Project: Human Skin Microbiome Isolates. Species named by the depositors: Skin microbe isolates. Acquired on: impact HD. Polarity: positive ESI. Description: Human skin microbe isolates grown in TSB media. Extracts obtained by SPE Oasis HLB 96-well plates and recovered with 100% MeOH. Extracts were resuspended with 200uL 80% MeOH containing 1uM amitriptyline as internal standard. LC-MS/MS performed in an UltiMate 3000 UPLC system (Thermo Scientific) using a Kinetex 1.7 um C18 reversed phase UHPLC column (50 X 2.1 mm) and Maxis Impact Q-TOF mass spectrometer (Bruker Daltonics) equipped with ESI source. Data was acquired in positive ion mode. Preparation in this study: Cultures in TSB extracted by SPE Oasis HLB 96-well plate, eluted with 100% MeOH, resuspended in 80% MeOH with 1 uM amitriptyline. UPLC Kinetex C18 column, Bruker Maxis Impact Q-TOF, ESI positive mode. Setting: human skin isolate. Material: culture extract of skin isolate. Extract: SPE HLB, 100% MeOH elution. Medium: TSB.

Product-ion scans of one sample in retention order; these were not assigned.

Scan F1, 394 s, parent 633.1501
m/z, INTENSITY
167.0297, 14
223.0456, 63
224.0437, 15
225.0279, 32
225.0485, 24
226.0391, 12
266.9843, 10
268.9823, 29
281.0360, 17
284.9964, 56
285.9910, 18
286.9931, 25
299.0469, 48
300.0529, 22
301.0446, 44
302.0500, 16
355.0615, 40
356.0575, 49
357.0591, 87
358.0562, 28
359.0187, 17
359.0556, 17
360.0178, 11
361.0152, 20
372.0884, 12
373.0905, 15
432.0822, 10
633.1496, 1000

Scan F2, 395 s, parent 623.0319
m/z, INTENSITY
269.9219, 58
287.9334, 45
289.9302, 78
290.9135, 44
291.9243, 43
329.9458, 43
331.9432, 120
351.9500, 109
353.9469, 45
373.9569, 50
393.9623, 251
395.9593, 46
413.9690, 140
415.9665, 144
455.9829, 205
457.9790, 55
475.9887, 232
477.9849, 418
540.0039, 1000
541.0069, 100
558.0168, 342
623.0319, 892

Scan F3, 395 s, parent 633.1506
m/z, INTENSITY
167.0299, 18
223.0451, 67
224.0462, 32
225.0267, 45
226.0294, 22
227.0235, 13
266.9776, 13
268.9809, 15
283.0392, 21
284.9986, 35
286.0036, 13
286.9918, 55
287.9980, 17
299.0453, 42
301.0451, 24
302.0461, 21
343.0008, 17
355.0569, 63
356.0634, 52
357.0572, 143
358.0652, 33
359.0620, 13
361.0209, 23
362.0163, 16
372.0934, 23
373.0893, 27
431.0767, 28
633.1497, 1000

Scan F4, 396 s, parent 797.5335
m/z, INTENSITY
184.0508, 161
194.9815, 1000
423.1831, 56
603.5344, 144
604.5376, 75
625.5125, 71
739.4500, 78
797.5340, 185

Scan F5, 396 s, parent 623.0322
m/z, INTENSITY
269.9223, 44
289.9300, 82
291.9259, 42
331.9428, 133
351.9503, 99
353.9437, 44
393.9643, 256
395.9604, 44
413.9702, 165
415.9658, 127
455.9832, 191
457.9795, 68
475.9900, 247
477.9851, 406
540.0045, 1000
541.0059, 102
558.0155, 330
620.4089, 56
623.0317, 819

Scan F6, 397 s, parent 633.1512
m/z, INTENSITY
73.0086, 20
89.0222, 24
207.0100, 20
223.0444, 85
224.0446, 34
225.0327, 55
226.0289, 35
227.0243, 34
268.9811, 25
281.0368, 20
282.0382, 28
284.9963, 55
286.9977, 28
299.0500, 70
300.0516, 42
301.0457, 74
355.0593, 137
356.0625, 76
357.0595, 214
358.0619, 49
359.0175, 35
359.0616, 28
360.0199, 20
361.0179, 30
362.0165, 21
431.0832, 33
633.1497, 1000

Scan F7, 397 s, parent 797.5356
m/z, INTENSITY
184.0506, 144
194.9812, 1000
423.1841, 44
603.5336, 136
604.5342, 55
625.5155, 67
739.4562, 76
797.5381, 150

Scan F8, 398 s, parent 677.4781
m/z, INTENSITY
115.0555, 130
154.9853, 66
211.0153, 58
285.2297, 72
299.2455, 1000
300.2478, 194
351.2924, 95
352.2759, 42
369.3015, 63
659.4642, 84
660.4692, 41

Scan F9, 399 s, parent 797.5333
m/z, INTENSITY
184.0508, 188
194.9817, 1000
195.9834, 55
423.1818, 63
603.5351, 121
604.5337, 75
625.5128, 69
739.4560, 107
797.5363, 157

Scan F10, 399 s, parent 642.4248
m/z, INTENSITY
120.9342, 11
133.0558, 23
144.0480, 16
166.0657, 27
210.0935, 18
221.1219, 14
255.2184, 41
283.2484, 116
284.2504, 30
311.2850, 57
314.2308, 14
333.1757, 16
523.4711, 15
524.4788, 30
545.4476, 18
639.4084, 16
640.5865, 52
642.4239, 1000

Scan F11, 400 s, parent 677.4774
m/z, INTENSITY
115.0549, 126
154.9841, 63
299.2449, 1000
300.2498, 229
351.2900, 93
369.3007, 62
535.4702, 42
659.4635, 125

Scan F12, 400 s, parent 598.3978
m/z, INTENSITY
89.0240, 17
102.0328, 8
133.0574, 30
144.0488, 10
166.0665, 18
175.0733, 8
177.0847, 12
188.0813, 19
283.1541, 8
311.2816, 9
312.3114, 8
377.2036, 8
596.6013, 26
598.3970, 1000

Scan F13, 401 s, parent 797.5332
m/z, INTENSITY
184.0511, 137
194.9810, 1000
299.2457, 41
423.1816, 60
603.5341, 100
604.5410, 63
605.5418, 42
625.5164, 65
739.4525, 107
740.4570, 47
797.5344, 135

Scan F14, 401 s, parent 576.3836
m/z, INTENSITY
83.0482, 10
87.0094, 7
89.0227, 20
97.0672, 13
123.0865, 7
133.0582, 31
144.0488, 24
166.0671, 21
177.0871, 9
221.1194, 9
247.2265, 6
265.2388, 10
266.2439, 6
333.1692, 9
377.2076, 8
569.3175, 12
573.4362, 6
576.3830, 1000

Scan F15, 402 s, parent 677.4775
m/z, INTENSITY
115.0553, 107
154.9848, 60
299.2444, 1000
300.2473, 263
351.2913, 66
352.2801, 43
369.3036, 57
535.4709, 55
659.4650, 129
660.4678, 83

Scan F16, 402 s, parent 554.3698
m/z, INTENSITY
133.0559, 13
144.0514, 8
166.0651, 19
177.0872, 10
225.0260, 9
229.1348, 9
299.0521, 7
333.1788, 7
355.0595, 8
356.0612, 8
550.6269, 8
551.4979, 11
551.6279, 41
552.5129, 11
552.6323, 12
554.3689, 1000

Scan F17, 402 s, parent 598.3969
m/z, INTENSITY
121.0694, 15
133.0586, 16
135.0890, 15
144.0496, 39
265.2421, 15
283.2494, 16
311.2906, 20
595.2681, 14
595.5763, 17
596.5975, 41
598.3977, 1000

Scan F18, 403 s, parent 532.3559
m/z, INTENSITY
89.0237, 15
127.0571, 12
133.0566, 16
144.0494, 22
177.0864, 14
221.1212, 17
361.1793, 16
377.2090, 11
417.2564, 25
495.2942, 43
525.2856, 18
532.3561, 1000

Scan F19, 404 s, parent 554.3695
m/z, INTENSITY
133.0552, 28
144.0502, 16
177.0902, 28
223.0435, 17
283.2477, 23
326.1992, 17
355.0627, 23
551.3552, 18
551.5005, 52
551.6261, 56
554.3686, 1000

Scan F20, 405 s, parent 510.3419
m/z, INTENSITY
89.0241, 30
133.0558, 19
256.2494, 77
283.2525, 75
403.7785, 22
508.5864, 18
510.3417, 1000

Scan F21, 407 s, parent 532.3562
m/z, INTENSITY
89.0242, 18
133.0600, 18
144.0526, 23
229.1343, 15
282.2640, 28
361.1822, 75
417.2486, 53
473.3073, 51
474.3116, 16
495.2976, 169
496.3044, 14
532.3563, 1000

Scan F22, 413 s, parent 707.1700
m/z, INTENSITY
95.0520, 35
115.0552, 46
137.1046, 38
194.9810, 105
223.0428, 69
225.0381, 47
284.9994, 55
299.0492, 84
299.2442, 245
300.0521, 46
300.2476, 42
301.0472, 52
311.2444, 78
312.2451, 80
343.0051, 47
355.0587, 106
356.0604, 80
357.0579, 152
358.0568, 34
359.0192, 78
361.0135, 50
431.0821, 61
523.4692, 839
524.4741, 276
525.4751, 49
707.1704, 1000

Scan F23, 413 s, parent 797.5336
m/z, INTENSITY
184.0508, 153
194.9816, 1000
299.2444, 61
423.1776, 57
603.5375, 177
604.5385, 65
625.5143, 71
739.4528, 82
740.4534, 53
797.5356, 143

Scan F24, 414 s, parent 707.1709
m/z, INTENSITY
73.0081, 30
95.0509, 31
115.0551, 44
194.9809, 72
223.0454, 73
225.0235, 31
225.0426, 45
284.9968, 49
286.9930, 41
299.0460, 85
299.2452, 180
300.0489, 46
301.0469, 63
311.2434, 36
312.2413, 65
355.0603, 104
356.0612, 76
357.0583, 136
358.0590, 45
359.0214, 46
360.0175, 33
361.0190, 73
373.0881, 36
431.0822, 39
523.4690, 542
524.4725, 150
525.4770, 47
707.1708, 1000

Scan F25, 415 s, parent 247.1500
m/z, INTENSITY
98.0274, 45
120.0504, 94
124.0570, 1000
125.0600, 41
148.0599, 187
154.0472, 115
165.0889, 63

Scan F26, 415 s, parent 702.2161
m/z, INTENSITY
149.0190, 88
167.0298, 106
194.9812, 347
223.0446, 448
224.0462, 129
225.0244, 201
266.9836, 156
281.0389, 153
284.9945, 225
285.9975, 80
297.0675, 103
299.0475, 450
299.2425, 108
300.0500, 164
341.0065, 146
342.0062, 67
355.0600, 1000
356.0594, 404
357.0577, 178
359.0202, 443
360.0190, 139
361.0180, 100
371.0925, 212
372.0918, 68
373.0839, 74
429.0829, 235
430.0825, 101
509.4565, 75

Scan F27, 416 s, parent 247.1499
m/z, INTENSITY
107.0296, 95
120.0510, 80
124.0572, 1000
125.0598, 49
148.0598, 286
154.0458, 57
165.0886, 114

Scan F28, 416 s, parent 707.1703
m/z, INTENSITY
95.0504, 37
109.0687, 48
115.0555, 42
194.9817, 86
223.0433, 60
224.0458, 54
225.0408, 48
281.0387, 46
284.9930, 64
299.0471, 75
299.2462, 267
300.0475, 37
301.0480, 57
311.2471, 67
312.2414, 44
343.0040, 36
355.0608, 134
356.0578, 78
357.0607, 154
358.0546, 41
359.0183, 78
360.0160, 36
361.0168, 70
373.0802, 30
523.4691, 559
524.4752, 235
525.4757, 32
707.1700, 1000

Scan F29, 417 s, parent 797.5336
m/z, INTENSITY
184.0507, 128
194.9813, 1000
195.9836, 56
299.2474, 49
423.1810, 63
603.5364, 151
604.5410, 73
625.5200, 73
739.4550, 114
797.5361, 166

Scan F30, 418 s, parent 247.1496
m/z, INTENSITY
107.0276, 70
120.0510, 114
124.0572, 1000
148.0593, 227
154.0482, 46
165.0876, 61

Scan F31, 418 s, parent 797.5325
m/z, INTENSITY
184.0516, 114
194.9813, 1000
299.2444, 40
423.1810, 78
603.5311, 112
604.5382, 72
625.5208, 66
739.4506, 102
740.4540, 40
797.5317, 166

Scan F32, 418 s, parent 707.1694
m/z, INTENSITY
109.0701, 53
123.0871, 63
194.9811, 174
225.2009, 45
299.2446, 389
300.2496, 49
311.2445, 118
312.2448, 83
357.0562, 40
523.4685, 1000
524.4739, 328
525.4785, 59
707.1692, 250

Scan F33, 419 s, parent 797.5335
m/z, INTENSITY
184.0505, 121
194.9813, 1000
195.9858, 54
299.2462, 49
423.1797, 78
603.5350, 128
604.5389, 79
625.5179, 62
739.4509, 82
740.4634, 45
797.5303, 149

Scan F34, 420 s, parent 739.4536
m/z, INTENSITY
120.9379, 40
194.9802, 49
221.9946, 76
299.2480, 50
326.2951, 73
327.3032, 42
423.1810, 1000
424.1846, 189
425.1875, 41
550.5178, 104
551.5199, 291
552.5287, 52
565.5137, 50
603.5342, 289
739.4506, 610

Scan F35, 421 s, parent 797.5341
m/z, INTENSITY
184.0502, 136
194.9818, 1000
195.9874, 47
265.2368, 43
423.1803, 54
603.5327, 121
604.5372, 47
625.5148, 72
739.4537, 73
740.4556, 51
797.5347, 172

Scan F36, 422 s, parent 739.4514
m/z, INTENSITY
194.9800, 55
265.2379, 58
299.2431, 45
326.2912, 71
327.2990, 46
423.1818, 1000
424.1862, 224
425.1871, 45
550.5172, 131
551.5202, 209
565.5189, 80
577.5121, 41
599.5052, 40
603.5327, 367
739.4510, 545

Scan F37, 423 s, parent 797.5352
m/z, INTENSITY
184.0500, 56
194.9815, 1000
299.2464, 61
423.1835, 70
603.5342, 167
604.5343, 74
625.5186, 83
739.4501, 96
740.4554, 51
797.5333, 172

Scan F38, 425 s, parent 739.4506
m/z, INTENSITY
163.9835, 62
194.9806, 68
299.2462, 47
326.2937, 95
327.2959, 57
423.1818, 1000
424.1843, 240
445.2259, 51
550.5172, 105
551.5220, 217
552.5211, 48
565.5177, 51
599.4985, 60
603.5341, 401
739.4533, 582

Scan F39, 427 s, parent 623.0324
m/z, INTENSITY
269.9229, 62
289.9305, 67
311.9359, 41
329.9469, 41
331.9434, 144
333.9398, 52
351.9508, 87
353.9448, 48
393.9632, 242
395.9608, 41
413.9697, 153
415.9662, 134
455.9817, 214
457.9791, 70
475.9901, 200
477.9850, 408
540.0045, 1000
541.0057, 94
558.0153, 308
623.0320, 816

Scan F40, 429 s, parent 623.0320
m/z, INTENSITY
269.9214, 53
287.9344, 49
289.9308, 66
290.9139, 50
291.9247, 47
329.9476, 48
331.9427, 129
333.9394, 48
351.9506, 95
353.9468, 45
373.9546, 53
393.9631, 244
395.9587, 42
413.9700, 156
415.9665, 163
455.9819, 207
457.9793, 65
475.9901, 236
477.9853, 405
540.0040, 1000
541.0077, 89
558.0152, 317
623.0318, 948

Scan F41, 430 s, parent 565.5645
m/z, INTENSITY
281.2813, 168
282.2648, 1000
283.2693, 221
284.2765, 64
299.2910, 174
309.3146, 131
310.2996, 873
311.3009, 225
312.3105, 46
327.3272, 222
328.3303, 60
565.5629, 40

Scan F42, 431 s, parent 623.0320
m/z, INTENSITY
269.9214, 47
287.9341, 47
289.9302, 86
290.9136, 46
291.9258, 61
329.9469, 42
331.9426, 136
333.9386, 54
351.9517, 89
353.9456, 42
373.9548, 46
393.9626, 260
395.9563, 42
413.9701, 148
415.9661, 150
455.9818, 209
457.9788, 64
475.9897, 222
477.9853, 409
478.9810, 40
540.0037, 1000
541.0046, 95
558.0161, 344
623.0312, 924

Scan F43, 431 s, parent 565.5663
m/z, INTENSITY
281.2807, 117
282.2647, 1000
283.2677, 171
299.2904, 180
309.3134, 141
310.2990, 812
311.3032, 152
327.3248, 101

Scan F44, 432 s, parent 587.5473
m/z, INTENSITY
437.1863, 17
503.0337, 11
558.0140, 112
585.4697, 18
587.5472, 1000

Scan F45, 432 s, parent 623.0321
m/z, INTENSITY
125.9617, 42
287.9345, 47
289.9292, 67
290.9133, 47
291.9260, 47
331.9427, 124
351.9501, 75
353.9457, 44
393.9631, 241
413.9703, 145
415.9649, 131
455.9824, 175
457.9779, 55
475.9888, 235
477.9854, 374
540.0036, 1000
541.0073, 95
558.0153, 327
623.0321, 798

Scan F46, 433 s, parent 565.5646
m/z, INTENSITY
281.2812, 163
282.2650, 1000
283.2675, 215
284.2732, 48
299.2920, 156
309.3145, 157
310.2989, 880
311.3022, 190
312.3076, 56
327.3253, 208
328.3308, 62
565.5643, 47

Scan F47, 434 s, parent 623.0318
m/z, INTENSITY
269.9214, 51
287.9345, 56
289.9288, 84
290.9137, 54
329.9467, 52
331.9434, 130
333.9384, 48
351.9503, 89
353.9469, 53
373.9547, 48
393.9629, 235
395.9577, 45
413.9698, 163
415.9666, 120
455.9825, 223
457.9786, 72
475.9889, 254
477.9854, 367
540.0044, 1000
541.0070, 98
558.0146, 347
623.0316, 838

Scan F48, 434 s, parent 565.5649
m/z, INTENSITY
281.2817, 151
282.2643, 1000
283.2671, 253
299.2926, 225
309.3145, 228
310.2986, 896
311.3030, 299
312.3044, 46
327.3246, 224
328.3299, 86
565.5646, 61

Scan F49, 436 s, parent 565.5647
m/z, INTENSITY
281.2816, 181
282.2647, 984
283.2697, 245
284.2764, 53
299.2926, 192
300.2982, 51
309.3140, 193
310.2985, 1000
311.3001, 233
327.3247, 160
328.3287, 43
565.5656, 45

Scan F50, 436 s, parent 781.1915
m/z, INTENSITY
124.0573, 40
149.0190, 45
184.0514, 44
223.0433, 73
224.0470, 58
225.0314, 46
281.0352, 43
284.9968, 68
285.9920, 36
286.9953, 40
297.0665, 51
299.0488, 114
300.0518, 77
301.0477, 79
343.0047, 53
355.0602, 272
356.0622, 166
357.0586, 198
358.0603, 58
359.0232, 100
360.0214, 65
361.0161, 87
371.0933, 83
372.0939, 45
373.0897, 53
430.0808, 38
431.0812, 49
781.1912, 1000

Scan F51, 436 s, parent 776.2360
m/z, INTENSITY
149.0188, 68
167.0312, 111
194.9814, 178
223.0433, 317
225.0242, 137
265.2384, 72
266.9837, 91
281.0383, 139
284.9966, 221
297.0673, 99
299.0472, 503
300.0493, 117
301.0471, 89
341.0069, 174
355.0595, 1000
356.0607, 307
357.0575, 225
359.0194, 408
360.0222, 115
361.0168, 92
371.0929, 276
372.0935, 93
373.0857, 72
415.0292, 83
429.0845, 204
430.0809, 99
603.5342, 375
604.5361, 181
